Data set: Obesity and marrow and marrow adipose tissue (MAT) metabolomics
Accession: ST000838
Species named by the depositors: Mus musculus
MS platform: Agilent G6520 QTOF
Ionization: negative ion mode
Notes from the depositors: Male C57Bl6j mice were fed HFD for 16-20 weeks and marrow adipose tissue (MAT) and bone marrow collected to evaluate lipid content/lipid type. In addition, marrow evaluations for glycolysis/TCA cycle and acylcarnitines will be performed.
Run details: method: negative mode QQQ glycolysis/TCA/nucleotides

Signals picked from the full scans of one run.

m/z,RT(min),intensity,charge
430.190,2.18,2.3e3,-
621.324,2.19,5.1e4,1
585.346,2.19,3.1e4,1
116.930,2.19,2.2e4,-
631.283,2.19,8.7e3,-
136.894,2.19,8.6e3,1
515.215,2.19,7.6e3,-
561.251,2.19,7.5e3,1
329.109,2.19,6.0e3,-
315.116,2.19,4.1e3,-
955.978,2.19,3.7e3,-
117.930,2.19,2.9e3,-
341.134,2.19,2.5e3,-
575.251,2.21,1.5e4,1
387.150,2.21,1.2e4,-
573.245,2.21,1.0e4,-
383.149,2.21,5.7e3,-
158.913,2.21,2.5e3,-
325.114,2.21,2.3e3,-
395.167,2.21,2.1e3,-
297.118,2.21,1.9e3,-
445.189,2.23,1.3e4,1
517.217,2.23,1.1e4,1
457.189,2.23,6.9e3,-
385.155,2.23,6.8e3,-
689.320,2.23,6.7e3,-
389.151,2.23,6.2e3,-
537.243,2.23,4.2e3,1
595.287,2.23,3.7e3,-
583.307,2.23,3.6e3,-
683.313,2.23,3.4e3,1
569.269,2.23,2.9e3,-
491.220,2.23,2.7e3,-
479.217,2.23,2.7e3,1
735.351,2.23,2.6e3,1
516.225,2.23,2.4e3,-
789.388,2.23,2.2e3,-
461.188,2.24,1.8e4,1
535.226,2.24,1.6e4,1
649.290,2.24,1.6e4,1
519.224,2.24,1.3e4,1
591.256,2.24,1.2e4,1
593.263,2.24,1.1e4,1
633.288,2.24,1.0e4,1
459.190,2.24,9.9e3,-
609.265,2.24,9.6e3,-
723.327,2.24,9.4e3,1
533.225,2.24,9.0e3,1
401.161,2.24,8.8e3,-
475.199,2.24,8.6e3,-
647.284,2.24,8.6e3,1
463.193,2.24,8.6e3,-
705.321,2.24,8.3e3,1
589.255,2.24,8.2e3,1
691.322,2.24,7.9e3,1
665.295,2.24,7.9e3,1
721.324,2.24,7.5e3,1
607.263,2.24,7.4e3,1
531.230,2.24,7.3e3,-
403.168,2.24,7.1e3,-
663.297,2.24,6.7e3,-
477.208,2.24,6.7e3,1
417.163,2.24,6.6e3,-
549.238,2.24,6.6e3,-
605.269,2.24,6.5e3,-
447.196,2.24,6.2e3,-
343.122,2.24,6.0e3,-
763.355,2.24,5.8e3,-
725.335,2.24,5.5e3,1
709.329,2.24,5.5e3,1
327.121,2.24,5.5e3,-
505.227,2.24,5.5e3,-
781.363,2.24,5.4e3,1
579.269,2.24,5.4e3,-
779.357,2.24,5.1e3,-
681.306,2.24,4.8e3,1
739.337,2.24,4.6e3,-
653.308,2.24,4.6e3,1
645.299,2.24,4.6e3,-
677.310,2.24,4.5e3,1
637.299,2.24,4.4e3,1
563.257,2.24,4.4e3,-
703.321,2.24,4.3e3,-
797.364,2.24,4.2e3,1
761.353,2.24,4.2e3,-
767.353,2.24,4.2e3,1
719.334,2.24,4.0e3,1
669.315,2.24,3.9e3,-
625.301,2.24,3.8e3,-
741.347,2.24,3.7e3,-
751.347,2.24,3.7e3,1
737.337,2.24,3.6e3,-
837.395,2.24,3.6e3,1
361.129,2.24,3.6e3,-
795.363,2.24,3.5e3,1
695.328,2.24,3.5e3,-
799.373,2.24,3.4e3,1
777.363,2.24,3.3e3,1
729.358,2.24,3.3e3,1
743.353,2.24,3.3e3,-
823.387,2.24,3.3e3,1
821.388,2.24,3.1e3,-
757.345,2.24,3.0e3,-
269.085,2.24,3.0e3,-
793.367,2.24,2.9e3,-
715.350,2.24,2.7e3,-
523.257,2.24,2.7e3,-
507.234,2.24,2.7e3,-
363.155,2.24,2.7e3,-
755.345,2.24,2.7e3,-
766.349,2.24,2.6e3,-
652.295,2.24,2.6e3,-
697.332,2.24,2.6e3,-
819.385,2.24,2.6e3,-
711.340,2.24,2.5e3,-
713.353,2.24,2.5e3,-
811.379,2.24,2.4e3,-
289.112,2.24,2.4e3,-
853.400,2.24,2.4e3,-
807.384,2.24,2.4e3,-
871.404,2.24,2.2e3,-
855.399,2.24,2.1e3,-
815.380,2.24,2.1e3,-
532.241,2.24,2.1e3,-
813.373,2.24,2.0e3,-
809.382,2.24,2.0e3,-
769.373,2.26,2.1e3,-
197.810,2.27,8.9e3,-
195.813,2.27,6.5e3,-
199.807,2.27,3.5e3,-
160.844,2.27,2.3e3,-
169.836,2.27,1.9e3,-
744.957,2.29,1.9e3,-
487.286,2.31,4.7e3,1
132.870,2.31,2.2e3,-
162.841,2.31,2.1e3,-
461.271,2.34,2.3e3,-
330.981,2.36,2.0e3,-
395.251,2.44,6.0e3,1
439.278,2.44,4.0e3,1
473.286,2.44,3.6e3,1
335.229,2.44,1.9e3,-
465.308,2.46,8.5e3,1
351.225,2.46,7.1e3,1
321.213,2.46,4.6e3,1
653.307,2.46,2.7e3,1
469.288,2.46,2.6e3,-
483.302,2.46,2.5e3,1
421.230,2.47,6.0e4,1
381.235,2.47,7.6e3,1
425.262,2.47,4.3e3,1
513.312,2.47,2.2e3,-
337.208,2.49,1.1e4,1
455.271,2.49,2.5e3,1
307.198,2.51,1.0e4,1
367.220,2.51,5.6e3,1
411.245,2.51,3.8e3,1
323.193,2.52,7.0e3,1
293.182,2.54,2.2e4,1
397.231,2.54,4.1e3,1
441.257,2.54,2.3e3,1
353.204,2.56,8.0e3,1
309.178,2.57,1.3e4,1
349.209,2.57,3.9e3,1
279.167,2.59,1.1e4,1
325.023,2.61,2.0e3,-
339.203,2.62,5.3e3,1
367.361,2.62,2.8e3,1
265.151,2.64,2.8e4,1
325.188,2.66,2.4e4,1
283.071,2.66,3.3e3,-
326.190,2.67,4.3e3,-
339.330,2.69,2.0e3,1
285.103,2.69,2.0e3,-
311.172,2.72,2.5e4,1
248.976,2.77,8.7e4,1
311.298,2.77,3.8e3,1
275.171,2.77,2.2e3,-
297.156,2.79,9.1e3,1
285.101,2.86,2.0e3,1
283.267,2.90,1.6e5,1
281.251,2.97,1.6e4,1
269.251,2.99,8.3e3,1
168.991,2.99,6.2e3,-
285.103,2.99,2.3e3,-
251.098,3.02,1.2e4,1
279.235,3.04,2.5e3,-
255.236,3.07,1.1e5,1
253.220,3.12,5.3e3,1
245.046,3.14,5.3e3,1
297.246,3.15,2.7e3,-
665.339,3.15,2.4e3,1
591.303,3.17,2.7e3,-
209.069,3.17,2.1e3,-
241.219,3.19,8.3e3,1
533.267,3.24,2.5e3,-
227.204,3.27,1.3e4,1
607.303,3.29,2.3e3,1
519.259,3.30,2.4e3,1
593.295,3.37,1.9e3,-
